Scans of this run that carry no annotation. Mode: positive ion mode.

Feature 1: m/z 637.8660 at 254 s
	'86.1053': 14
	'199.1447': 21
	'199.1847': 24
	'213.1631': 14
	'227.1745': 100
	'295.1605': 13
	'303.1816': 13
	'326.2452': 41
	'425.3091': 33
	'588.3750': 15

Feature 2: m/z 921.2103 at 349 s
	'142.9581': 75
	'321.2400': 66
	'337.2643': 82
	'357.6823': 96
	'410.1985': 66
	'455.2763': 65
	'772.1693': 100
	'843.8964': 69
	'897.1082': 70
	'906.5339': 78

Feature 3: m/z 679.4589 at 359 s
	'233.1177': 12
	'376.0552': 16
	'401.1900': 12
	'410.8469': 14
	'450.2177': 13
	'459.2293': 12
	'465.0409': 13
	'539.0461': 16
	'576.8000': 12
	'679.4583': 100

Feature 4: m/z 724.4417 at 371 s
	'47.9780': 12
	'116.8581': 11
	'213.0875': 13
	'271.1102': 11
	'337.2385': 11
	'364.2079': 11
	'411.8667': 14
	'437.1915': 100
	'438.1939': 49
	'453.1637': 13

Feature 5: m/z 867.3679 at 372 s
	'188.9431': 4
	'229.0712': 3
	'437.1883': 6
	'452.3527': 3
	'453.1666': 100
	'454.1158': 4
	'454.1704': 26
	'454.2447': 6
	'455.1642': 10
	'456.1618': 6

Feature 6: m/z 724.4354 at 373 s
	'124.0939': 13
	'140.0707': 13
	'150.1059': 14
	'241.1182': 15
	'295.1074': 13
	'407.9544': 13
	'437.1913': 100
	'438.1927': 48
	'454.1639': 15
	'576.2360': 13

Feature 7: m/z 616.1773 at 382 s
	'153.1659': 4
	'339.2901': 4
	'498.1508': 5
	'544.1466': 5
	'555.1557': 5
	'555.2506': 4
	'557.1635': 52
	'558.1672': 26
	'614.1771': 10
	'616.1774': 100

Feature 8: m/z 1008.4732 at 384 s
	'118.0906': 7
	'283.1382': 8
	'426.2267': 7
	'535.2319': 7
	'568.2440': 7
	'616.1774': 100
	'616.2906': 20
	'617.1741': 36
	'618.1847': 15
	'691.1708': 7

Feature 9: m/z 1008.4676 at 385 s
	'104.1109': 7
	'478.1510': 6
	'516.0371': 7
	'616.1758': 100
	'617.1794': 44
	'618.1765': 14
	'634.1989': 8
	'634.2696': 6
	'725.3055': 6
	'952.2971': 7

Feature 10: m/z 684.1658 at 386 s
	'498.1472': 30
	'521.1390': 76
	'522.1425': 22
	'594.1667': 62
	'595.1743': 38
	'612.1763': 37
	'638.1542': 30
	'656.1671': 100
	'657.1722': 52
	'658.1774': 29

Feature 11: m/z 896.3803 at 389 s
	'394.6552': 7
	'517.2472': 7
	'571.1659': 7
	'598.1961': 8
	'616.1751': 100
	'617.1833': 44
	'618.1822': 9
	'656.1662': 8
	'656.2010': 12
	'716.4289': 7

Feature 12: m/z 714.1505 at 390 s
	'173.1012': 10
	'184.0787': 12
	'337.1040': 11
	'410.0976': 9
	'491.6758': 10
	'503.1179': 10
	'614.1797': 24
	'616.1768': 100
	'617.1794': 30
	'618.1794': 19

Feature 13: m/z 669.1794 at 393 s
	'282.7331': 16
	'557.1813': 13
	'592.3032': 17
	'614.1797': 24
	'615.1810': 20
	'616.1740': 100
	'617.1809': 70
	'618.1810': 15
	'634.1812': 20
	'656.1762': 18

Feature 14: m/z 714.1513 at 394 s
	'95.0154': 12
	'206.0207': 10
	'226.1595': 12
	'480.0735': 12
	'595.0742': 10
	'615.1889': 13
	'616.1758': 100
	'617.1789': 35
	'618.1825': 16
	'619.1754': 10

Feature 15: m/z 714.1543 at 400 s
	'252.1497': 16
	'409.1760': 12
	'424.8890': 12
	'510.1285': 15
	'614.1807': 17
	'616.1745': 100
	'616.2777': 12
	'617.1816': 37
	'618.1956': 16
	'688.1018': 16

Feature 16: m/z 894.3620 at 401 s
	'337.2786': 15
	'449.1382': 15
	'567.3640': 12
	'583.3058': 12
	'614.1876': 16
	'616.1732': 100
	'616.2991': 12
	'617.1674': 37
	'619.3536': 13
	'656.1656': 28

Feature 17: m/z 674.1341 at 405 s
	'390.9600': 8
	'498.1412': 8
	'521.1324': 10
	'557.1696': 11
	'594.1671': 13
	'616.1761': 100
	'617.1779': 43
	'618.1763': 20
	'656.1715': 20
	'657.1747': 13

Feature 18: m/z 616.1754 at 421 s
	'104.1083': 3
	'319.2271': 3
	'322.2708': 4
	'498.1488': 2
	'555.1664': 4
	'557.1624': 29
	'558.1660': 11
	'559.1607': 3
	'614.1815': 9
	'616.1762': 100

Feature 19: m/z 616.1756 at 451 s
	'126.0704': 9
	'301.1377': 16
	'335.2594': 8
	'337.1013': 12
	'410.4038': 8
	'451.2896': 9
	'557.1644': 21
	'558.1688': 12
	'614.1894': 9
	'616.1754': 100

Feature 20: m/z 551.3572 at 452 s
	'95.0910': 21
	'125.0014': 15
	'184.0827': 15
	'193.2077': 17
	'277.2150': 23
	'301.1384': 15
	'367.3193': 35
	'368.3286': 19
	'380.3220': 16
	'551.3512': 100

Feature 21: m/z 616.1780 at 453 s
	'104.1147': 8
	'133.1094': 9
	'335.1270': 12
	'337.1115': 8
	'555.1724': 8
	'557.1609': 31
	'557.2224': 10
	'558.1821': 12
	'614.1751': 8
	'616.1761': 100

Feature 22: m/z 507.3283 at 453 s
	'113.1136': 14
	'123.0845': 10
	'129.1310': 10
	'135.1167': 12
	'153.0258': 12
	'179.0173': 12
	'247.2504': 14
	'254.0542': 12
	'442.1734': 14
	'507.3320': 100

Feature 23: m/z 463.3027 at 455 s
	'96.9277': 10
	'127.0210': 11
	'164.9299': 11
	'186.0857': 9
	'192.0907': 13
	'265.9577': 10
	'295.3351': 11
	'337.1579': 10
	'347.2896': 9
	'463.3029': 100

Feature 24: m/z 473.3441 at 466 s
	'109.1033': 15
	'119.0905': 13
	'124.9392': 13
	'211.0959': 15
	'233.1570': 13
	'279.2115': 12
	'297.1718': 13
	'357.2349': 15
	'404.2415': 12
	'473.3410': 100

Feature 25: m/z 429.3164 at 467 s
	'125.1370': 10
	'183.1414': 9
	'267.2944': 9
	'276.6962': 9
	'301.1772': 9
	'323.0308': 11
	'324.3304': 9
	'329.2591': 9
	'427.2446': 11
	'429.3181': 100

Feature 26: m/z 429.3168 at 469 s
	'113.8883': 10
	'174.0622': 10
	'179.0992': 9
	'189.1727': 11
	'311.2817': 10
	'324.3207': 11
	'325.3304': 10
	'357.2571': 9
	'361.1866': 10
	'429.3146': 100

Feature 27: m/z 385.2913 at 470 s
	'86.1163': 12
	'111.0867': 9
	'117.0752': 8
	'180.9061': 6
	'206.0520': 9
	'245.0408': 7
	'285.8200': 6
	'301.1565': 6
	'324.3232': 25
	'385.2922': 100

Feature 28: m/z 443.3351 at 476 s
	'100.9949': 13
	'124.9461': 12
	'185.0459': 14
	'216.8739': 12
	'224.0159': 12
	'286.2208': 12
	'303.1648': 12
	'313.2779': 13
	'314.2723': 17
	'443.3327': 100

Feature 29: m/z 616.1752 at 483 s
	'195.1046': 16
	'252.9362': 16
	'291.2355': 16
	'307.2162': 18
	'321.2365': 22
	'347.2217': 16
	'349.2406': 30
	'350.2759': 26
	'557.1614': 31
	'616.1756': 100

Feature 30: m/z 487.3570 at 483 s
	'97.1055': 17
	'130.1603': 16
	'165.1654': 15
	'190.1143': 16
	'191.0967': 16
	'278.0697': 15
	'278.2090': 20
	'329.2623': 20
	'371.1555': 16
	'487.3591': 100

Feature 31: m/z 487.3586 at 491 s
	'105.0537': 8
	'207.1035': 7
	'256.2701': 8
	'267.1840': 7
	'304.1618': 8
	'344.2396': 8
	'346.1230': 7
	'350.2662': 8
	'356.9233': 9
	'487.3598': 100

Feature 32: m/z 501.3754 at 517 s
	'107.0863': 9
	'183.0632': 9
	'215.1000': 10
	'244.1526': 9
	'249.1568': 9
	'258.0804': 9
	'331.2311': 9
	'363.1916': 9
	'387.4418': 9
	'501.3744': 100

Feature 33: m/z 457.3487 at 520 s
	'85.0700': 10
	'94.9572': 11
	'107.0925': 9
	'167.1461': 10
	'178.0103': 10
	'190.9293': 10
	'256.2572': 11
	'261.1135': 9
	'288.1603': 11
	'457.3495': 100

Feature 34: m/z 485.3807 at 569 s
	'79.0589': 15
	'109.1054': 22
	'165.1099': 17
	'189.0226': 14
	'229.1618': 15
	'283.1781': 14
	'287.1221': 14
	'291.2020': 14
	'301.1428': 15
	'485.3809': 100

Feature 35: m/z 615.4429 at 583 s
	'115.0879': 15
	'177.1151': 12
	'271.1004': 11
	'327.1345': 13
	'335.2593': 13
	'338.2760': 14
	'542.1517': 11
	'547.3992': 12
	'558.1705': 11
	'615.4398': 100

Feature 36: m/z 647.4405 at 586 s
	'107.0906': 51
	'132.1044': 100
	'234.1491': 75
	'260.1317': 50
	'264.2742': 51
	'267.1158': 51
	'281.1591': 49
	'320.1543': 58
	'644.4144': 73
	'645.4454': 51

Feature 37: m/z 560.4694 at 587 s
	'336.1436': 42
	'388.2466': 51
	'446.2465': 100
	'447.2579': 42
	'448.2692': 62
	'449.2679': 39
	'500.3695': 53
	'501.3724': 50
	'515.3826': 40
	'558.3694': 85

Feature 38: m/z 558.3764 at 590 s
	'208.1344': 59
	'236.1292': 100
	'254.1380': 56
	'305.1761': 26
	'388.2427': 39
	'389.2524': 24
	'448.2672': 70
	'500.3694': 79
	'501.3738': 26
	'558.3823': 43

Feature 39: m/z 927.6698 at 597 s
	'87.0541': 8
	'171.1013': 10
	'186.0771': 8
	'210.2507': 9
	'537.3916': 100
	'537.4658': 11
	'538.3972': 37
	'539.3954': 18
	'626.2200': 9
	'688.2784': 10

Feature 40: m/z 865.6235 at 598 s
	'117.1206': 17
	'134.1043': 17
	'167.1851': 15
	'177.1144': 32
	'341.3400': 17
	'380.3701': 15
	'475.3692': 15
	'538.4195': 16
	'627.6740': 14
	'865.6190': 100

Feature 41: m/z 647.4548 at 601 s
	'74.9999': 15
	'93.0878': 16
	'133.1001': 16
	'147.1197': 17
	'156.1122': 15
	'280.1657': 17
	'281.1364': 17
	'347.1722': 16
	'538.3199': 15
	'647.4609': 100

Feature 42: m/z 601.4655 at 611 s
	'133.0655': 8
	'163.0419': 7
	'179.0009': 7
	'184.9048': 7
	'252.1340': 7
	'263.1473': 6
	'325.2674': 7
	'412.3346': 9
	'599.3730': 6
	'601.4604': 100

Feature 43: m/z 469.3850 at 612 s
	'81.0756': 10
	'89.0627': 9
	'154.0622': 10
	'185.1398': 9
	'209.0902': 10
	'225.1081': 9
	'229.2607': 8
	'243.0417': 8
	'427.1863': 8
	'469.3847': 100

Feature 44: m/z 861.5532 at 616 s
	'415.1732': 58
	'471.2404': 66
	'472.2383': 24
	'527.2994': 100
	'528.3013': 36
	'563.2234': 35
	'583.3654': 23
	'619.2837': 30
	'637.3008': 27
	'861.5516': 21

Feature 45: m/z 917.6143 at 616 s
	'415.1752': 93
	'471.2386': 83
	'527.2994': 98
	'528.3116': 48
	'563.2262': 48
	'581.2382': 80
	'637.2994': 100
	'675.3527': 52
	'693.3564': 43
	'694.3572': 40

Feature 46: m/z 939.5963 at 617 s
	'415.1698': 8
	'471.2357': 6
	'527.3044': 10
	'581.2424': 11
	'582.2354': 9
	'638.3162': 8
	'694.3622': 6
	'695.3792': 9
	'749.4294': 7
	'939.5920': 100

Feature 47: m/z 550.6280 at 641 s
	'82.9515': 15
	'151.1090': 15
	'157.0825': 14
	'181.1084': 15
	'293.2549': 14
	'329.2093': 14
	'361.3463': 16
	'478.7731': 15
	'547.4166': 14
	'550.6327': 100

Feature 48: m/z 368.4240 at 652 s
	'96.9273': 13
	'116.1113': 14
	'123.1237': 13
	'140.0823': 15
	'142.1650': 13
	'157.0793': 17
	'169.0685': 14
	'183.1814': 15
	'324.3237': 36
	'368.4197': 100

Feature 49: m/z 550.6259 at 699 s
	'120.9938': 15
	'170.9868': 14
	'173.0568': 14
	'203.0839': 19
	'247.9787': 15
	'298.3439': 14
	'367.1614': 14
	'379.2769': 14
	'482.9393': 15
	'550.6242': 100

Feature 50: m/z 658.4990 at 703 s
	'151.0915': 16
	'207.0604': 19
	'225.0758': 18
	'318.1085': 20
	'382.1817': 16
	'544.3616': 24
	'546.3755': 16
	'615.5007': 16
	'656.4819': 31
	'658.4998': 100

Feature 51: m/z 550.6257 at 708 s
	'135.0101': 14
	'161.0228': 12
	'191.1024': 14
	'282.0752': 13
	'287.1590': 12
	'393.1599': 13
	'419.2373': 12
	'547.2548': 12
	'548.4536': 14
	'550.6261': 100

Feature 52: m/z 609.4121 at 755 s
	'152.9934': 12
	'240.0022': 13
	'282.3163': 39
	'282.3488': 13
	'377.8377': 14
	'456.2304': 12
	'464.2860': 13
	'465.0531': 13
	'607.3957': 21
	'609.4144': 100

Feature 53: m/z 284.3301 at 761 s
	'121.1008': 16
	'136.1278': 15
	'141.0982': 15
	'147.0796': 15
	'240.2238': 16
	'240.2694': 16
	'241.0379': 15
	'242.2878': 25
	'282.2786': 16
	'284.3291': 100

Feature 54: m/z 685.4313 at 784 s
	'209.1130': 15
	'226.9507': 17
	'280.1582': 14
	'284.8221': 14
	'285.1073': 13
	'330.8580': 16
	'501.2680': 14
	'644.9903': 14
	'683.6223': 17
	'685.4304': 100

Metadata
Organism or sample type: Mus musculus
MS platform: maXis
Extract: ethanol-water (9:1)
Genotype: specific pathogen free
Method: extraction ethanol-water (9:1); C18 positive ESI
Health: healthy
Sex: female
Project: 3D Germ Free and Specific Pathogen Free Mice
